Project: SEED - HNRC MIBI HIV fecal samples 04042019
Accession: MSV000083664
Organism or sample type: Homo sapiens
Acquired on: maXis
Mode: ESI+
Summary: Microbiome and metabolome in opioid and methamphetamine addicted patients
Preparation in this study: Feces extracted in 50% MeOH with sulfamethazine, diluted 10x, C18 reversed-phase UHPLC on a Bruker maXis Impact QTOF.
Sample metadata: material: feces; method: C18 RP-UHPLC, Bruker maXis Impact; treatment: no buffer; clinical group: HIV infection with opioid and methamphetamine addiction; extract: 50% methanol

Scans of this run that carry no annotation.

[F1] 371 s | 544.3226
(544.3209,100) (133.0835,7) (89.0583,6) (541.3123,3) (166.0874,3) (481.2582,3) (525.2837,3) (144.0759,2) (102.0659,2) (541.8052,2)

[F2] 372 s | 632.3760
(632.3751,100) (133.0839,6) (89.0583,5) (144.0754,3) (177.1074,2) (569.3099,2) (613.3406,2) (199.0895,1) (124.0784,1) (102.0663,1)

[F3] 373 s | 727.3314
(727.3314,100) (627.3965,1) (607.3784,1) (625.3940,1) (626.3959,1)

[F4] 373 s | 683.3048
(683.3051,100) (277.2146,11) (133.0842,7) (233.1907,6) (89.0581,5) (165.0904,3) (177.1127,3) (121.0618,2) (603.3710,2) (316.1842,2)

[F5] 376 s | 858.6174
(316.1844,100) (317.1877,16) (758.4757,10) (757.4731,4) (759.4767,4) (318.1890,2)

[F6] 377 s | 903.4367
(903.4379,100) (802.5006,8) (803.5071,5) (801.4984,2) (133.0838,2) (823.5454,1) (316.1836,1) (277.2118,1) (804.5110,1) (321.2366,1)

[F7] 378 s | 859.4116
(859.4089,100) (316.1847,9) (133.0836,7) (759.4720,6) (758.4750,5) (177.1106,5) (89.0586,5) (277.2117,4) (233.1885,4) (221.1379,3)

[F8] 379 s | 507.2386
(507.2379,100) (456.2677,91) (456.7692,65) (457.2705,12) (504.2256,11) (504.7283,10) (457.7783,5) (251.0827,4) (464.7614,4) (316.1837,4)

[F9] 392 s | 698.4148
(698.4138,100) (133.0834,5) (233.1888,3) (177.1097,3) (89.0584,2) (277.2154,2) (695.4057,2) (407.2031,2) (144.0748,2) (166.0875,1)

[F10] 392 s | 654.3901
(654.3872,100) (133.0839,5) (233.1874,3) (651.3773,3) (89.0581,3) (277.2151,2) (177.1103,2) (121.0626,2) (651.8777,1) (451.2296,1)

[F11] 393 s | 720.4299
(720.4268,100) (717.4583,16) (133.0836,11) (177.1100,6) (89.0573,5) (233.1883,5) (717.9213,5) (685.3810,4) (716.4511,4) (102.0659,4)

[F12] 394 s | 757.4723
(757.4727,100) (757.8387,1)

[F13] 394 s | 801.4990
(801.4988,100)

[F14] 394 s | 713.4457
(713.4458,100) (387.2212,1)

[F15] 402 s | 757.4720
(757.4713,100)

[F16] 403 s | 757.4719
(757.4716,100)

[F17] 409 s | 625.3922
(622.0286,100) (625.3932,54) (623.0308,27) (540.0055,14) (558.0147,6) (477.9879,4) (393.9705,4) (455.9848,3) (475.9937,3) (415.9709,2)

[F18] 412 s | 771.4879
(771.4875,100) (770.4357,1) (771.2974,1)

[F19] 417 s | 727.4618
(727.4614,100) (727.2912,1)

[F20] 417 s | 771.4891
(771.4879,100) (397.2702,1) (398.2726,1)

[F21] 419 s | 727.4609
(727.4612,100) (726.3911,5) (727.3600,2)

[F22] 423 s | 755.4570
(755.4565,100) (87.0431,1)

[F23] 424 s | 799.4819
(799.4832,100) (796.5431,1) (131.0673,1)

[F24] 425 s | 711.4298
(711.4301,100) (711.2803,1)

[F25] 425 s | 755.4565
(755.4563,100) (752.5170,1)

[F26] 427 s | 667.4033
(667.4037,100)

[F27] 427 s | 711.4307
(711.4302,100) (664.5035,5) (277.2173,4) (200.9536,4)

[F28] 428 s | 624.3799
(622.0295,100) (624.3809,49) (540.0062,13) (477.9898,5) (558.0151,4) (393.9698,3) (475.9933,3) (415.9726,2) (455.9890,2)

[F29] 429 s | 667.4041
(667.4039,100) (664.4312,15) (133.0825,13)

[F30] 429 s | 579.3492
(579.3505,100)

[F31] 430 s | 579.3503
(579.3506,100)

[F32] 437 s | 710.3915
(710.3920,100) (707.4496,2) (651.4214,2)

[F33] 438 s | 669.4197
(669.4169,100) (666.3625,100) (667.3682,58) (666.3068,6) (200.9547,3)

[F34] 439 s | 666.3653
(666.3657,100) (607.3849,5) (233.1877,2)

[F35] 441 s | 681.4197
(681.4192,100) (681.3147,1) (681.2478,1)

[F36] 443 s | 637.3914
(637.3923,100) (128.9547,1)

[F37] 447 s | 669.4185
(669.4196,100) (667.4375,11)

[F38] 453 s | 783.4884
(783.4901,100)

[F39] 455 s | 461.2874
(461.2886,100) (299.0606,45) (281.0507,33) (223.0613,32) (225.0407,29) (207.0306,18) (282.0533,16) (224.0634,11) (300.0644,10) (266.9954,8)

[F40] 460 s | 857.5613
(857.5645,100) (854.6027,11)

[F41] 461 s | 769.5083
(769.5086,100) (766.5396,1) (89.0589,1)

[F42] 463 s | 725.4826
(725.4823,100) (722.5084,1)

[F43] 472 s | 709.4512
(709.4509,100) (709.3273,4)

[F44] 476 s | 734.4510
(734.4507,100) (177.0885,4) (177.1122,3) (133.0839,3) (89.0590,2)

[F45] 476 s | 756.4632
(756.4644,100) (177.0891,8) (554.3404,7)

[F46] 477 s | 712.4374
(712.4395,100) (709.4327,3) (90.9755,2)

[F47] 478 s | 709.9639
(177.1073,100)

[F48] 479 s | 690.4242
(690.4257,100) (131.0665,2) (177.0905,2) (128.9542,2)

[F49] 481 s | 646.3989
(646.3982,100) (133.0811,2) (644.0118,2) (177.0904,2) (643.8996,2) (89.0554,2)

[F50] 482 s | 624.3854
(622.0295,100) (624.3846,14) (540.0048,11) (477.9896,5) (393.9702,3) (558.0156,3) (475.9951,2) (455.9841,2) (413.9768,2)

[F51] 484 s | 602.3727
(602.3718,100) (156.0749,2)

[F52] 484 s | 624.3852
(622.0295,100) (540.0063,12) (477.9885,5) (558.0158,4) (393.9712,3)

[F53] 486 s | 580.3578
(580.3585,100)

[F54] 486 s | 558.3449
(558.3448,100) (556.3494,4) (277.2146,3)

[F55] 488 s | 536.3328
(536.3319,100) (164.0048,15) (120.9645,9) (128.9542,5)

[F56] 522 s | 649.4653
(649.4677,100) (646.3946,14) (646.9069,8) (184.8883,5) (647.3809,4) (246.1343,3)

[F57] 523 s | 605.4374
(605.4393,100) (602.8748,11) (602.3694,6) (603.4022,4) (184.8878,4)

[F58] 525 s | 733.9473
(733.9454,100) (669.4195,5)

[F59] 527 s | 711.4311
(711.4314,100) (708.4563,7) (695.5869,4)

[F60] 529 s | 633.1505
(633.1498,100) (357.0652,8) (356.0740,5) (355.0707,4) (299.0607,3) (361.0285,3) (223.0631,2) (225.0555,2) (373.0995,2) (301.0623,2)

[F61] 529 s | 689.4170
(689.4188,100) (686.4520,5) (687.4341,4) (357.2761,4) (686.9492,3) (226.2565,3) (381.2969,3)

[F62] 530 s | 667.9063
(667.9072,100) (524.5023,6) (665.4330,4) (184.8897,3) (277.2176,3) (451.2275,3) (233.1859,2) (283.2638,2)

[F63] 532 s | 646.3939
(646.3940,100) (346.7860,7) (233.1911,7) (184.8888,6) (80.9471,5) (182.8953,4) (355.2026,4)

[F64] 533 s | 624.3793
(622.0298,100) (540.0075,11) (558.0157,4) (477.9893,4) (624.3812,3) (475.9943,3) (393.9700,2)

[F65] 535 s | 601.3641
(601.3644,100) (333.1941,2)

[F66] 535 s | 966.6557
(966.6523,100) (963.6353,2)

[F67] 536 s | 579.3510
(579.3500,100) (80.9461,2) (233.1898,1)

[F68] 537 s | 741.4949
(741.4931,100) (599.4213,7) (600.4310,6) (184.8932,5) (739.5126,5)

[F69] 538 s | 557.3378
(557.3376,100) (184.8866,6) (242.8444,2)

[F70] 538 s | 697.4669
(697.4673,100) (694.5813,3) (184.8858,3) (90.9739,3)

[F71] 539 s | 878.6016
(878.5986,100) (255.2125,1) (254.2102,1)

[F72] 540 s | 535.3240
(535.3251,100) (282.2803,19) (184.8872,9) (256.2609,5) (283.2845,5) (281.2943,4) (242.8484,4) (346.7834,4) (309.2776,4) (507.2950,4)

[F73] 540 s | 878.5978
(878.6001,100) (875.5717,3)

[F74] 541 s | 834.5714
(834.5737,100) (831.5695,1) (777.5302,1)

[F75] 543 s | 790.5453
(790.5471,100) (787.5344,1)

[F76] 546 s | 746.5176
(746.5192,100) (493.3127,1) (475.3083,1)

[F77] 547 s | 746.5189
(746.5198,100) (284.8138,1)

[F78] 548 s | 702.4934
(702.4919,100) (412.2885,1) (449.2864,1) (80.9461,1)

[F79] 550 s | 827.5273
(827.5305,100) (284.8171,4) (448.7089,3) (226.2579,3)

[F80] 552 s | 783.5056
(783.5020,100) (284.8120,5) (184.8903,3)

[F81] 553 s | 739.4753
(739.4781,100) (736.5350,23) (737.5370,13)

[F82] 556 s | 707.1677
(707.1689,100) (427.3162,3) (184.8869,3) (357.0609,3) (300.0602,3) (355.0638,2) (342.7748,2) (361.0234,2) (242.8437,2) (341.0193,2)

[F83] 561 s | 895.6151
(895.6144,100) (184.8858,2) (446.7130,2) (342.7691,2)

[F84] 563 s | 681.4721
(681.4701,100) (538.5175,14) (539.5237,5) (537.5025,4) (342.7736,4) (90.9769,3) (242.8448,2) (284.8177,2) (520.5103,2) (679.5504,2)

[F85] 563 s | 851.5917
(851.5892,100) (344.7718,1)

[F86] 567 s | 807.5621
(807.5624,100) (162.0744,15) (754.4908,5) (184.8821,4) (321.2366,4)

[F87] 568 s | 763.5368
(763.5362,100) (284.8108,1) (227.1991,1)

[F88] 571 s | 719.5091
(719.5087,100) (264.2660,1)

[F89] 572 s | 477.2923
(253.0408,100) (309.1047,51) (365.1647,25) (310.1047,21) (366.1725,14) (363.1723,11) (254.0452,10) (184.8869,8) (271.0541,7) (251.0474,7)

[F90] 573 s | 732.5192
(732.5194,100) (452.2785,1) (454.2901,1) (657.4876,1) (658.4805,1) (284.8179,1)

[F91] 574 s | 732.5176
(732.5237,100) (716.5255,9) (413.2922,6) (412.2835,5) (717.5300,5) (436.2787,4) (402.7320,4) (730.5267,3) (672.4579,3) (344.7773,3)

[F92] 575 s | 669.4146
(669.4229,100) (284.8124,10) (641.4592,9) (287.1974,9) (414.3021,9) (227.1967,7) (149.1402,7) (311.2981,5)

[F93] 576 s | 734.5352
(734.5341,100) (716.5234,19) (436.2817,14) (717.5248,9) (732.5214,5) (414.2977,3) (718.5309,3) (437.2799,2) (413.2881,2) (412.2808,2)

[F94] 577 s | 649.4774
(649.4771,100) (562.4449,18) (184.8861,9) (421.2643,7) (407.2537,7) (563.4456,6) (346.7954,5) (284.8133,4) (299.3031,4) (408.2498,4)

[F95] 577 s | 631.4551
(631.4562,100) (184.8883,1) (280.1989,1) (162.9085,1)

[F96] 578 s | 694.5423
(414.3008,100) (415.3003,35) (413.2686,28) (339.2672,26) (215.1778,17) (321.2552,15) (229.1942,12) (340.2724,10) (201.1581,10) (158.0812,9)

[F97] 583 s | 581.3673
(581.3676,100) (548.5349,12) (184.8857,7) (284.2950,5) (302.3024,4) (284.8199,3)

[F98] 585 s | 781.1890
(781.1892,100) (357.0685,7) (625.4236,7) (355.0704,4) (284.8139,3) (342.8193,3)

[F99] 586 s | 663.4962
(663.4937,100) (421.2664,14) (576.4601,9) (645.4821,6) (422.2693,4) (128.0302,4) (646.4881,2) (625.4120,2) (577.4622,2) (436.2953,2)

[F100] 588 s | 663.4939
(663.4930,100) (576.4628,15) (184.8879,7) (421.2697,7) (625.4185,4)

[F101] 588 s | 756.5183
(756.5171,100) (476.2742,12) (753.5388,5) (477.2737,3) (337.2721,2)

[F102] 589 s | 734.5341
(734.5344,100) (454.2945,28) (455.2987,7) (476.2726,4) (732.5190,3) (659.5057,2) (553.3889,2) (414.3044,2) (716.5375,2) (660.5063,1)

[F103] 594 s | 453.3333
(187.0353,100) (453.3314,19) (184.8869,14) (188.0364,8) (450.2963,5)

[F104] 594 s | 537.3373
(537.3412,100) (282.2769,33) (299.3029,9) (283.2785,7) (184.8859,5) (281.2948,5) (256.2632,3) (499.2713,3) (128.9523,3) (522.4937,3)

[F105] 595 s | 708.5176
(708.5183,100) (355.2631,13) (309.2566,11) (337.2509,8) (430.2949,7) (412.2864,3) (356.2662,3) (245.1524,2) (227.1387,2) (310.2588,2)

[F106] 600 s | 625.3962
(622.0292,100) (623.0310,26) (625.3921,11) (540.0064,10) (477.9877,5) (475.9925,3) (558.0162,3) (541.0080,3) (393.9691,2) (455.9882,2)

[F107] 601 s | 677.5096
(677.5095,100) (435.2822,13) (590.4784,10) (436.2864,4) (659.4882,3) (591.4883,3) (660.5010,2) (128.0304,2) (417.2737,2) (348.2480,1)

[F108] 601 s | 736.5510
(736.5495,100) (734.5349,31) (718.5406,20) (436.2826,12) (719.5432,9) (720.5454,3) (437.2856,3) (454.2927,1) (733.5286,1) (80.9466,1)

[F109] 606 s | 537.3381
(537.3416,100) (282.2794,20) (283.2825,6) (264.2681,6) (184.8864,6) (300.3095,5) (299.3021,4) (198.8591,4) (80.9458,4) (236.2380,4)

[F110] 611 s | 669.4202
(669.4204,100) (667.4897,19) (414.2963,12) (201.1624,7) (226.9531,6) (284.8098,6) (215.1767,4) (415.3096,4) (667.6025,4) (208.8899,4)

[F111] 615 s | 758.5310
(758.5321,100) (476.2771,11) (477.2778,3) (756.5224,1) (206.8905,1)

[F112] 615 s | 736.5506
(736.5504,100) (454.2961,3) (661.5171,3) (718.5416,2) (662.5258,2) (455.2953,1) (733.5177,1) (436.2833,1) (734.5166,1) (663.5276,1)

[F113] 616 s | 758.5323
(758.5322,100) (476.2739,12) (592.5240,4) (477.2789,3) (226.9500,3)

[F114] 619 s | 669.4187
(669.4177,100) (145.0590,3) (163.1487,3)

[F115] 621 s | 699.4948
(699.4961,100) (419.2542,34) (420.2564,8) (414.2974,8) (321.2557,3) (421.2590,3) (80.9451,3) (206.8906,2) (401.2433,2) (415.3033,2)

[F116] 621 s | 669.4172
(669.4207,100)

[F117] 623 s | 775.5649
(775.5721,100) (216.9214,4) (345.2298,2) (346.2453,2) (208.8902,2) (80.9493,2) (200.9474,2) (355.0602,2)

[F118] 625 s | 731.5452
(731.5458,100) (419.2507,8) (675.4930,2) (699.4948,2) (216.9182,2) (701.5076,1) (677.5164,1) (90.9774,1)
